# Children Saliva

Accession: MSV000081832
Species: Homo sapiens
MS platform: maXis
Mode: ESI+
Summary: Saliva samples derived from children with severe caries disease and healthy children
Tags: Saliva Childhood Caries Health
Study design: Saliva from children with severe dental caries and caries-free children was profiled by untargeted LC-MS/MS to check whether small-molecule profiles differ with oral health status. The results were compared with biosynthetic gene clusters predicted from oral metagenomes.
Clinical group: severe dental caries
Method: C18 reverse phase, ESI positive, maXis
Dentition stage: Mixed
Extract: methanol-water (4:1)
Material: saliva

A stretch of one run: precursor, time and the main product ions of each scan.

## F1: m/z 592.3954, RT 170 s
mz = np.array([96.0154, 133.0861, 163.0165, 177.1162, 221.1394, 243.2070, 262.0728, 296.0301, 341.1685, 365.9309, 436.7876, 499.8864, 500.0103, 525.2878, 526.1147, 533.8161, 546.0640, 547.3148, 547.7341, 548.0892, 548.3178, 548.5404, 548.8901, 553.7412, 553.7908, 553.8582, 564.7630, 566.6515, 573.9150, 577.4194, 592.3885])
RelativeIntensity = np.array([537, 1194, 350, 356, 512, 525, 431, 500, 119, 294, 163, 225, 413, 244, 662, 256, 438, 1743, 131, 100, 600, 144, 131, 487, 413, 244, 94, 394, 181, 356, 10000])

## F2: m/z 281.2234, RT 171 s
mz = np.array([111.0834, 118.0425, 127.1117, 137.0246, 171.1360, 177.1846, 211.9882, 223.1324, 237.1338, 239.1271, 252.0834, 252.9115, 265.2571, 268.2092, 279.1114, 279.1666])
RelativeIntensity = np.array([8935, 6313, 7378, 4917, 7295, 3115, 4263, 5493, 7134, 5986, 6885, 10000, 6313, 2295, 4756, 5493])

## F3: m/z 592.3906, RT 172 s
mz = np.array([133.0882, 164.9599, 177.1172, 195.8620, 221.1422, 265.1186, 265.1677, 269.2244, 276.0745, 296.0286, 339.7133, 339.9576, 353.1907, 388.0690, 415.8987, 445.1046, 446.1956, 446.8221, 460.2767, 509.2863, 510.8231, 512.0433, 513.0903, 514.1420, 517.3734, 524.2480, 547.3373, 548.3350, 549.3613, 550.1547, 551.2305, 564.8047, 592.3889])
RelativeIntensity = np.array([1350, 286, 262, 85, 524, 294, 177, 258, 153, 226, 145, 310, 363, 270, 266, 193, 262, 169, 214, 234, 238, 177, 254, 323, 464, 202, 1709, 653, 266, 318, 101, 173, 10000])

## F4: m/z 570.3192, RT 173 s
mz = np.array([212.0214, 262.9866, 315.0631, 316.0356, 411.0956, 459.3300, 487.8496, 490.7279, 520.3572, 527.0915, 527.9426, 539.4932, 539.5482, 545.8055, 547.4344, 549.0001, 560.5958, 567.3856, 567.5142, 568.2813, 570.3157])
RelativeIntensity = np.array([504, 354, 450, 504, 390, 384, 306, 408, 462, 294, 312, 594, 438, 462, 324, 318, 174, 528, 486, 222, 10000])

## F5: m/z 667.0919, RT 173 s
mz = np.array([187.9417, 290.9297, 316.0110, 320.1066, 326.2126, 349.9733, 351.9603, 390.9837, 395.9612, 413.9820, 431.1994, 451.9515, 470.7476, 477.9991, 478.9693, 479.7926, 504.5063, 522.9321, 540.0063, 543.5731, 548.7726, 558.0167, 562.8840, 570.1001, 596.7277, 604.8561, 609.1696, 618.2997, 622.0300, 622.1779, 623.0269, 624.0283, 626.1071, 631.3242, 632.4120, 649.1080])
RelativeIntensity = np.array([880, 910, 670, 1190, 480, 870, 820, 790, 490, 640, 550, 440, 660, 730, 580, 390, 1210, 460, 1030, 560, 870, 650, 520, 660, 500, 670, 420, 480, 10000, 550, 2390, 870, 480, 600, 580, 810])

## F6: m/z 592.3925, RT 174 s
mz = np.array([89.0589, 131.0715, 133.0853, 154.0361, 175.0942, 177.1154, 178.1183, 223.0752, 228.0567, 254.9316, 265.1604, 270.9549, 283.1926, 293.1279, 317.7615, 327.2057, 334.0773, 346.9395, 348.0409, 397.2463, 406.9635, 436.9039, 458.8748, 459.2924, 464.8295, 467.0816, 473.5075, 485.0121, 531.2050, 547.3300, 547.5228, 548.3322, 549.3389, 550.3479, 551.0548, 592.3881])
RelativeIntensity = np.array([98, 198, 677, 123, 371, 323, 103, 169, 157, 118, 121, 94, 142, 87, 130, 144, 96, 103, 113, 70, 77, 109, 130, 125, 123, 132, 121, 123, 60, 1656, 120, 345, 98, 111, 56, 10000])

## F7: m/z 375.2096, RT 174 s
mz = np.array([163.0728, 164.0760, 165.0883, 166.0880, 177.0874, 177.1120, 178.0843, 182.9778, 195.0984, 196.1012, 206.0701, 207.0982, 235.1043, 236.1289, 237.1192, 239.1239, 240.1484, 247.1162, 253.1324, 267.1320, 268.1357, 269.1454, 271.1552, 282.1325, 283.1484, 284.1550, 285.1397, 311.1544, 312.1667, 313.1632, 313.2119, 314.1542, 315.1487, 343.1821, 344.1705, 361.1989])
RelativeIntensity = np.array([5273, 844, 3003, 406, 5005, 1338, 515, 453, 3723, 473, 684, 4099, 1301, 540, 911, 2520, 396, 443, 401, 10000, 1085, 483, 1049, 1436, 2449, 587, 1868, 3262, 695, 494, 406, 2900, 875, 7544, 669, 4080])

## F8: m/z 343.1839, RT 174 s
mz = np.array([153.1256, 163.0751, 164.0750, 165.0880, 171.1315, 177.0886, 192.0942, 193.0910, 195.0982, 199.9791, 206.0779, 207.0975, 213.9490, 224.1744, 227.1963, 236.1187, 237.1155, 238.1020, 239.1243, 267.1280, 271.1292, 271.1494, 283.1517, 284.1315, 285.1453, 289.3221, 295.0403, 299.8941, 325.3109, 341.2698])
RelativeIntensity = np.array([978, 4375, 2563, 2693, 1074, 7485, 961, 914, 2595, 1058, 897, 4456, 1666, 561, 930, 833, 417, 1410, 2163, 10000, 657, 769, 4136, 801, 1987, 385, 689, 561, 497, 833])

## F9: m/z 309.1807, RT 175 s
mz = np.array([85.0647, 89.0617, 118.9957, 120.0820, 121.0960, 129.0602, 132.0977, 141.9622, 151.9780, 153.0042, 156.0117, 159.9686, 171.0115, 172.0977, 177.1106, 203.0585, 211.8846, 212.0225, 231.0377, 237.1880, 239.1190, 245.9960, 246.8917, 246.9694, 253.2944, 262.9946, 263.1807, 263.9782, 267.8492, 269.8093, 278.0546, 285.9918, 286.0899, 293.0644, 307.2452, 309.1844])
RelativeIntensity = np.array([667, 1122, 920, 5005, 1061, 364, 667, 2427, 708, 799, 1041, 728, 394, 799, 799, 819, 677, 455, 688, 688, 839, 890, 900, 627, 748, 738, 657, 809, 930, 688, 718, 688, 1173, 657, 789, 10000])

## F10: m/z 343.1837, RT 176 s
mz = np.array([155.0356, 162.1113, 163.0727, 164.0760, 165.0895, 177.0874, 192.0912, 195.0966, 206.0841, 207.0995, 217.9709, 223.0990, 232.9738, 233.0713, 235.1060, 237.1107, 238.1004, 239.1259, 240.1242, 253.1059, 267.1330, 268.1229, 271.1580, 272.9369, 279.1295, 281.8611, 283.1485, 283.1764, 285.1332, 299.0182, 311.1512, 313.1674, 314.1531, 321.9154, 341.1529, 341.3028])
RelativeIntensity = np.array([536, 659, 10000, 791, 3472, 1915, 448, 3076, 887, 3479, 633, 1344, 492, 598, 984, 598, 1573, 1019, 422, 431, 3955, 510, 897, 659, 1177, 624, 747, 545, 1827, 536, 844, 817, 1072, 422, 554, 554])

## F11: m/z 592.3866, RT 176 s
mz = np.array([87.0423, 89.0587, 131.0681, 133.0838, 143.9750, 175.0950, 177.1115, 177.1522, 203.1340, 221.1367, 231.8947, 283.9383, 298.0538, 309.1419, 309.1859, 311.2035, 335.7982, 342.2073, 343.1882, 353.2155, 360.0295, 371.2270, 397.2330, 412.0320, 423.9156, 441.2341, 450.0459, 485.2924, 503.3298, 525.2422, 529.3076, 533.1260, 547.3220, 548.3273, 556.0354, 573.3458])
RelativeIntensity = np.array([1232, 6039, 1165, 10000, 1232, 1470, 5667, 1628, 1245, 3113, 755, 1218, 1430, 914, 980, 702, 941, 1046, 742, 1496, 742, 728, 874, 1325, 941, 795, 742, 2171, 808, 768, 1549, 861, 861, 980, 715, 742])

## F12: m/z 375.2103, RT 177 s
mz = np.array([163.0717, 164.0777, 165.0889, 177.0888, 195.1002, 206.0774, 207.0982, 235.1039, 237.1213, 238.1045, 239.1255, 250.1000, 267.1320, 268.1368, 271.1546, 279.1319, 282.1322, 283.1515, 285.1427, 311.1587, 312.1570, 314.1593, 315.1603, 343.1844, 344.1871, 361.1956, 362.1964])
RelativeIntensity = np.array([5601, 358, 1919, 2598, 2292, 386, 3369, 897, 781, 831, 1885, 378, 10000, 1395, 1188, 368, 792, 2209, 2437, 2438, 462, 2113, 492, 8623, 1165, 2491, 500])

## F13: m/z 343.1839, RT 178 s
mz = np.array([131.9318, 163.0729, 164.0718, 165.0897, 173.0364, 177.0883, 178.0860, 182.9451, 192.0964, 195.1001, 195.1658, 196.0988, 201.9914, 206.0827, 207.0986, 217.1308, 235.1043, 238.1134, 239.1194, 240.1324, 245.1466, 247.1018, 253.1343, 267.1312, 268.1287, 271.1492, 280.0450, 283.1255, 283.1501, 285.1396, 286.1595, 295.1163, 297.1405, 299.0384, 314.1511, 319.1048])
RelativeIntensity = np.array([633, 10000, 747, 3147, 949, 4736, 791, 606, 1116, 2944, 562, 2600, 536, 2170, 6855, 765, 1089, 527, 2451, 1898, 580, 510, 1063, 9385, 993, 1151, 694, 580, 3621, 3611, 589, 518, 809, 765, 1239, 536])

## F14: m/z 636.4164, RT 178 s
mz = np.array([133.0890, 175.0959, 177.1167, 221.1445, 249.1055, 279.0651, 339.8519, 363.7523, 368.8299, 369.0779, 375.2168, 382.0075, 433.1173, 437.0865, 460.2877, 499.7085, 508.4165, 544.7416, 576.8784, 591.3556, 592.0192, 592.3697, 595.0078, 599.3627, 625.0244, 636.4127])
RelativeIntensity = np.array([793, 308, 744, 263, 296, 378, 214, 70, 530, 337, 156, 210, 226, 156, 78, 337, 288, 214, 181, 1257, 136, 259, 181, 337, 345, 10000])

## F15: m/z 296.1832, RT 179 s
mz = np.array([89.0593, 90.0645, 107.0814, 133.0861, 137.1288, 151.0966, 158.9556, 159.1135, 172.0395, 177.1086, 185.9841, 187.9646, 199.1248, 199.7818, 213.1575, 217.0316, 219.1163, 221.1138, 221.1380, 243.8561, 253.9735, 255.2736, 257.2382, 260.0555, 275.2606])
RelativeIntensity = np.array([6685, 2405, 2434, 10000, 1907, 2083, 2756, 3108, 3547, 3843, 1730, 3137, 2727, 850, 2375, 2405, 2170, 2053, 2112, 1907, 469, 2024, 3960, 2229, 1173])

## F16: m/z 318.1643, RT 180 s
mz = np.array([107.0722, 123.0865, 127.0751, 131.0007, 131.0677, 133.0851, 163.0687, 164.9962, 177.0917, 177.1080, 178.1087, 181.0835, 195.0907, 225.0585, 234.8786, 237.1597, 239.1260, 258.2485, 276.8736, 278.0187, 283.1829, 287.0367, 296.8119, 299.1553, 303.2879, 307.1211, 316.1634, 316.2151, 318.1630])
RelativeIntensity = np.array([2812, 3188, 2281, 4094, 2219, 10000, 2876, 2468, 2063, 1719, 2876, 2749, 3406, 3594, 1406, 1937, 3625, 2250, 3093, 4719, 2468, 2031, 2438, 2281, 3000, 1282, 2219, 1813, 2468])

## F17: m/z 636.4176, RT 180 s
mz = np.array([87.0465, 133.0833, 134.0917, 177.1155, 178.1130, 221.1365, 248.8037, 265.1667, 266.1664, 309.9779, 310.2224, 327.2048, 348.9991, 356.1602, 399.2738, 399.8386, 407.9547, 415.2622, 441.1188, 471.7147, 486.2845, 501.7146, 509.1764, 513.8040, 517.4045, 529.1922, 547.3186, 548.3546, 550.8944, 591.3460, 592.3559, 594.8583, 600.9023, 612.9647, 627.2195, 636.4149])
RelativeIntensity = np.array([747, 1711, 573, 2103, 508, 943, 326, 1015, 348, 348, 551, 536, 616, 479, 508, 536, 493, 442, 529, 392, 363, 457, 363, 370, 428, 384, 500, 631, 631, 1138, 660, 355, 486, 602, 594, 10000])

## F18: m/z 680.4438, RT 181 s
mz = np.array([89.0583, 133.0843, 163.0686, 175.0714, 177.1019, 265.8803, 280.0941, 309.1866, 356.1690, 408.8004, 423.3575, 429.9571, 486.0892, 490.3471, 559.2262, 573.3466, 585.6653, 597.9489, 604.1378, 616.2552, 617.3769, 620.2287, 635.3811, 636.3885, 640.0184, 677.1682, 680.4448])
RelativeIntensity = np.array([1024, 2048, 438, 657, 1031, 643, 480, 522, 396, 530, 170, 205, 396, 515, 508, 339, 742, 339, 487, 381, 360, 318, 332, 579, 396, 671, 10000])

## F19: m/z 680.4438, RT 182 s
mz = np.array([87.0616, 133.0855, 134.0872, 175.0924, 177.1124, 219.1687, 252.0453, 267.1060, 334.7757, 391.8648, 392.3657, 397.2264, 399.0345, 423.9667, 431.8911, 482.9444, 583.3134, 594.9011, 602.3807, 603.8792, 605.8985, 635.3919, 635.5174, 636.1597, 636.3771, 663.0183, 677.8081, 680.4376])
RelativeIntensity = np.array([563, 732, 255, 223, 331, 71, 170, 411, 335, 223, 63, 299, 264, 344, 322, 147, 125, 210, 402, 116, 205, 1197, 411, 237, 491, 170, 80, 10000])

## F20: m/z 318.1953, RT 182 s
mz = np.array([89.0602, 113.9637, 133.0844, 134.0836, 150.9347, 151.0756, 159.1099, 161.1230, 162.8313, 163.0684, 173.1045, 177.1130, 181.0597, 182.0248, 219.1185, 221.1393, 225.1041, 230.0723, 239.1261, 239.1540, 259.0543, 265.1675, 276.8045, 283.1693, 293.8772, 301.2900])
RelativeIntensity = np.array([10000, 2153, 6855, 322, 1659, 3391, 1980, 668, 1411, 2252, 866, 9629, 1732, 1387, 1262, 1633, 1956, 594, 1708, 1039, 1411, 1609, 916, 1931, 743, 668])

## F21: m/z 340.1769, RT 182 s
mz = np.array([89.0588, 90.1163, 132.9275, 133.0825, 144.0788, 157.0217, 173.9890, 177.1093, 178.1031, 205.0977, 256.8295, 263.1113, 276.8537, 281.2062, 287.8704, 301.0622, 307.1334, 309.1935, 313.2220, 314.8679, 324.2111, 337.6764, 340.1788])
RelativeIntensity = np.array([2654, 643, 1537, 2822, 2710, 2039, 1899, 2151, 2598, 2151, 1815, 1676, 1340, 670, 838, 3018, 1956, 1509, 1843, 2598, 1592, 1118, 10000])

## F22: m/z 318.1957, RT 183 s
mz = np.array([87.0428, 89.0607, 90.0657, 102.0573, 131.0668, 133.0856, 135.0989, 151.0973, 155.1022, 163.0729, 175.0927, 177.1104, 195.1136, 206.9315, 217.8597, 221.1292, 225.0067, 225.1043, 229.0141, 236.8389, 249.8837, 250.1147, 274.8528, 283.1616, 296.0125, 299.8640, 316.2949])
RelativeIntensity = np.array([1398, 10000, 1151, 1481, 1628, 8271, 1201, 2073, 5195, 1283, 1332, 4573, 2007, 312, 1053, 1332, 1710, 1299, 822, 938, 493, 312, 1743, 1349, 1036, 970, 938])

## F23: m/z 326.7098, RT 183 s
mz = np.array([89.0588, 90.0689, 91.0674, 124.0781, 133.0848, 134.0916, 144.0671, 160.9595, 175.0904, 177.1099, 184.9467, 190.8684, 211.1002, 221.1542, 230.0981, 230.1420, 244.2095, 246.8938, 259.0219, 265.1656, 275.1569, 275.8799, 276.8497, 280.1232, 283.1631, 283.3149, 285.2745, 287.1786, 293.8628, 303.0764, 303.8627, 303.9113, 305.9054, 309.1970, 318.1951, 319.1917])
RelativeIntensity = np.array([9429, 3704, 1624, 2964, 10000, 2478, 2136, 2478, 1738, 8403, 969, 2563, 1937, 3704, 1425, 2537, 2136, 1425, 2478, 5244, 2194, 2622, 656, 2365, 2222, 1995, 2080, 2820, 940, 1225, 2023, 3333, 1311, 4587, 2222, 2222])

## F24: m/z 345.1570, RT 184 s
mz = np.array([89.0566, 113.9618, 138.0284, 155.1101, 160.0504, 179.0661, 182.0569, 203.9948, 204.0678, 205.0148, 206.0795, 226.0744, 226.1756, 226.9510, 235.0819, 247.0440, 249.0422, 267.1689, 287.0495, 293.0677, 296.9048, 298.9101, 301.1265, 303.8963, 306.8403, 322.9002, 325.9106, 326.0526, 327.2834, 337.1029, 345.1589])
RelativeIntensity = np.array([3040, 1558, 3066, 2236, 2512, 2186, 4700, 2286, 4648, 5601, 1130, 2261, 1206, 653, 1783, 2261, 3970, 1733, 1407, 1959, 1608, 2161, 1709, 452, 1105, 2412, 1885, 1181, 704, 1458, 10000])

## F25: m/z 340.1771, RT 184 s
mz = np.array([88.9090, 89.0574, 133.0852, 145.0872, 149.9363, 174.9491, 177.1150, 199.1257, 209.0795, 225.9202, 226.0507, 233.0677, 239.1299, 248.9771, 256.1122, 265.1608, 291.8931, 297.0717, 300.8829, 305.0974, 311.8515, 315.8551, 317.2263, 336.3231, 338.1703, 340.1801])
RelativeIntensity = np.array([450, 2896, 2952, 1142, 865, 265, 3218, 980, 1534, 1050, 657, 496, 346, 1084, 600, 681, 1096, 427, 1027, 277, 681, 577, 634, 242, 1315, 10000])

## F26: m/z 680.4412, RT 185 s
mz = np.array([131.0791, 133.0826, 134.0845, 177.1109, 196.0196, 245.9061, 252.9792, 265.1599, 374.0455, 382.9676, 386.8288, 400.7983, 449.9932, 461.1743, 480.9020, 483.8855, 485.3310, 488.7223, 513.0861, 535.7830, 543.9672, 573.3563, 597.9431, 601.2645, 610.6826, 614.3065, 635.3759, 635.4300, 636.3657, 637.3934, 639.4216, 653.7083, 675.2582, 676.9764, 677.4333, 680.4430])
RelativeIntensity = np.array([316, 583, 128, 792, 336, 144, 408, 296, 204, 328, 392, 148, 80, 184, 148, 208, 244, 288, 240, 204, 236, 200, 156, 304, 168, 196, 284, 232, 288, 144, 96, 84, 132, 284, 128, 10000])

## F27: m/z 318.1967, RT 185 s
mz = np.array([89.0606, 124.0787, 161.0944, 163.0682, 165.0839, 177.1105, 187.0051, 187.9519, 199.1263, 212.0345, 225.1123, 234.8382, 236.8421, 237.9942, 239.0369, 244.1246, 255.9008, 257.1314, 260.8397, 265.1744, 270.8804, 271.0627, 276.0128, 277.8523, 278.0115, 278.0528, 296.1728, 318.2000])
RelativeIntensity = np.array([10000, 3232, 3667, 4280, 2402, 8604, 3057, 2883, 5239, 2271, 4019, 3145, 3625, 3318, 2925, 829, 1484, 3318, 4148, 3538, 3582, 2795, 4453, 1398, 3494, 2839, 742, 3625])

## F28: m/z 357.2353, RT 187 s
mz = np.array([89.0618, 133.0834, 141.1259, 146.9914, 155.1003, 177.1079, 178.1216, 199.1214, 213.1194, 219.1196, 221.1382, 232.8851, 233.0747, 239.1539, 243.1559, 261.0359, 265.1748, 277.0959, 278.2927, 285.1857, 294.0195, 296.1878, 299.1704, 309.2067, 316.3462, 331.4062, 334.1457, 337.1678, 340.2084, 340.7163, 348.7173, 351.7677, 351.8469, 355.2850])
RelativeIntensity = np.array([7290, 10000, 1313, 1567, 2479, 4724, 1864, 2161, 1187, 1060, 3262, 1208, 1017, 1377, 2649, 1462, 2649, 2944, 953, 1589, 2076, 1949, 1674, 1526, 1483, 572, 1250, 1737, 7183, 1759, 1420, 593, 932, 953])

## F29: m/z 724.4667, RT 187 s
mz = np.array([89.0613, 90.0629, 177.1114, 241.1062, 265.1624, 267.8779, 293.9220, 409.7854, 433.8503, 441.3034, 496.0481, 510.6579, 512.2889, 549.9391, 554.8745, 570.9544, 627.7688, 657.3631, 679.3308, 709.9681, 721.1503, 724.4679])
RelativeIntensity = np.array([804, 755, 789, 184, 98, 180, 237, 128, 345, 184, 244, 173, 210, 203, 116, 218, 139, 105, 180, 180, 86, 10000])

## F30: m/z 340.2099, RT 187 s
mz = np.array([89.0596, 90.0621, 90.9081, 102.0697, 115.0734, 130.0826, 131.9256, 133.0855, 135.1115, 146.0910, 147.0278, 155.0990, 163.0683, 171.9889, 172.9479, 177.1134, 178.1135, 183.0114, 195.1324, 199.1227, 202.1177, 219.1237, 221.1151, 221.1379, 225.0417, 234.1136, 237.1411, 239.1447, 264.1464, 274.9175, 277.0700, 283.1629, 287.1808, 309.1870, 309.2162, 318.0450])
RelativeIntensity = np.array([10000, 1102, 349, 607, 1681, 356, 467, 8667, 614, 572, 711, 2761, 411, 544, 600, 3584, 788, 509, 886, 1660, 774, 641, 537, 2148, 481, 635, 418, 551, 370, 502, 411, 460, 502, 446, 377, 460])

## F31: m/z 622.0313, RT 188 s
mz = np.array([228.9084, 228.9701, 229.9629, 245.9364, 246.9207, 255.9297, 269.9344, 277.0671, 285.9468, 289.9373, 290.9272, 291.9430, 292.9283, 309.9366, 319.0790, 331.9611, 347.9626, 348.1372, 349.9867, 371.9706, 383.0369, 395.9668, 413.9717, 415.9938, 455.9902, 456.9859, 459.9926, 492.1005, 497.9958, 534.6882, 539.9440, 540.0061, 549.7725, 558.0206, 586.1003, 622.0302])
RelativeIntensity = np.array([191, 215, 145, 229, 172, 183, 521, 153, 224, 207, 207, 224, 316, 155, 185, 346, 145, 267, 303, 215, 183, 175, 196, 532, 355, 147, 166, 155, 183, 196, 166, 1388, 245, 196, 169, 10000])

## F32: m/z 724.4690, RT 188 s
mz = np.array([99.0797, 133.0835, 134.0886, 159.1016, 175.0946, 177.1100, 221.1417, 235.7746, 249.1749, 293.9503, 295.9143, 504.6532, 541.8032, 547.3336, 547.8252, 561.8317, 570.2139, 614.0533, 664.4383, 679.0606, 679.4081, 680.4277, 682.0975, 722.4697, 724.4676])
RelativeIntensity = np.array([245, 727, 101, 235, 210, 401, 149, 184, 101, 129, 126, 121, 210, 245, 129, 215, 129, 119, 93, 204, 651, 273, 51, 119, 10000])

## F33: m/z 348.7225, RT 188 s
mz = np.array([89.0592, 90.0611, 125.0582, 133.0854, 135.0870, 141.0940, 143.0026, 146.0884, 155.0966, 163.0741, 177.1114, 178.1096, 186.0902, 186.1270, 192.1874, 199.1281, 201.8632, 209.1032, 218.0777, 221.1366, 222.1452, 225.1177, 233.0634, 239.1300, 243.1414, 244.8442, 247.8846, 263.9639, 285.1736, 307.2360, 309.2021, 324.9630, 331.8507, 340.2162, 340.6840, 347.1827])
RelativeIntensity = np.array([3748, 500, 624, 10000, 740, 963, 910, 776, 2427, 1427, 4773, 767, 839, 1008, 901, 1748, 508, 500, 535, 5845, 642, 696, 580, 464, 874, 553, 919, 535, 491, 874, 634, 437, 464, 2979, 1605, 1570])

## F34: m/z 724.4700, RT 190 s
mz = np.array([133.0849, 134.0930, 177.1013, 178.1136, 221.1346, 294.0127, 340.8312, 344.8071, 364.9913, 397.2334, 441.2881, 547.4166, 548.7613, 561.9149, 575.7529, 575.8549, 582.0181, 587.2105, 590.0984, 599.0106, 604.8349, 611.1358, 617.3602, 621.6343, 652.0110, 661.4050, 662.3381, 669.7340, 683.0776, 709.0975, 724.4597])
RelativeIntensity = np.array([7254, 2962, 2190, 3777, 2447, 3091, 2661, 2361, 2103, 987, 2146, 2875, 1331, 2533, 2232, 687, 2533, 1417, 3777, 2447, 1931, 1716, 1632, 3392, 773, 3047, 2190, 2318, 1545, 2103, 10000])

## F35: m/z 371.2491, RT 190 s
mz = np.array([89.0595, 131.0712, 133.0877, 162.9275, 166.0850, 167.9724, 169.0972, 177.1135, 178.1140, 195.1177, 199.1198, 219.1300, 221.1359, 230.9763, 237.0651, 239.1492, 251.2365, 261.1284, 265.1676, 283.1758, 285.1376, 295.1338, 303.0884, 309.1909, 310.1900, 310.8303, 320.0479, 325.1966, 326.0003, 327.2066, 353.2147, 362.2217, 363.2393, 367.9738])
RelativeIntensity = np.array([9292, 1340, 10000, 912, 1825, 1658, 1527, 3594, 1787, 1304, 1658, 1285, 3799, 1434, 1360, 1248, 950, 1471, 2588, 2290, 1863, 969, 1453, 1415, 1322, 1620, 1453, 1210, 950, 969, 1099, 5361, 2086, 1285])

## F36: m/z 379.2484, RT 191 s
mz = np.array([89.0596, 115.9638, 130.0854, 133.0855, 134.0886, 135.0942, 144.0792, 155.0987, 166.0840, 177.1126, 188.1098, 199.1257, 205.0911, 221.1356, 232.1314, 265.1671, 267.1859, 283.1634, 287.6858, 307.9609, 310.8728, 318.1927, 327.1996, 329.1962, 354.2439, 362.2180, 362.7265, 370.7370, 371.2261, 373.2119, 373.7076])
RelativeIntensity = np.array([3435, 559, 599, 10000, 906, 930, 836, 685, 796, 3672, 843, 741, 1040, 922, 662, 607, 859, 552, 646, 693, 591, 630, 677, 891, 552, 6650, 3813, 2041, 836, 1875, 906])

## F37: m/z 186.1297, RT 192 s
mz = np.array([97.9688, 113.9619, 116.9497, 117.9331, 128.9525, 130.0450, 135.9408, 139.9888, 143.9587, 143.9969, 144.9199, 145.1015, 145.9282, 158.9578, 162.9796, 163.1147, 163.9446, 168.0992, 179.9750, 181.0192, 181.9484])
RelativeIntensity = np.array([2446, 816, 3776, 1802, 4377, 3862, 5494, 3303, 5279, 2274, 3389, 4162, 10000, 2489, 4291, 7294, 3432, 3005, 2446, 3647, 3262])

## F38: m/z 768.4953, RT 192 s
mz = np.array([131.0800, 133.0854, 177.1115, 303.9687, 324.9698, 412.9372, 431.6649, 519.0951, 604.2787, 621.5740, 622.0626, 641.4761, 667.7047, 682.6594, 720.4474, 721.3427, 723.4310, 725.4526, 764.0544, 766.3899, 768.4982])
RelativeIntensity = np.array([281, 1333, 836, 370, 100, 139, 177, 281, 378, 320, 150, 200, 401, 231, 212, 200, 582, 358, 54, 251, 10000])

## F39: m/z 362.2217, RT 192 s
mz = np.array([89.0579, 131.0728, 133.0857, 154.1170, 155.0962, 163.0697, 175.0992, 177.1122, 177.1597, 178.0961, 195.0995, 198.1004, 199.1248, 203.1441, 205.9506, 207.1085, 208.0975, 221.1351, 225.1098, 226.8837, 244.0257, 255.1150, 269.8359, 282.9830, 283.1695, 296.1822, 297.9644, 301.1618, 309.1911, 319.0823, 326.1363, 327.2043, 331.1733, 340.7069, 349.1848, 353.2187])
RelativeIntensity = np.array([3918, 572, 9043, 717, 1809, 3804, 1642, 10000, 1008, 561, 2578, 551, 998, 738, 1039, 905, 572, 1685, 1653, 624, 790, 728, 665, 800, 551, 1039, 645, 3379, 540, 561, 873, 800, 988, 540, 551, 998])

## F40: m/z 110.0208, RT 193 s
mz = np.array([81.9431, 87.0037, 89.0083, 91.0198, 96.0119, 99.0158, 110.0203])
RelativeIntensity = np.array([2064, 3936, 2688, 774, 2216, 2754, 10000])
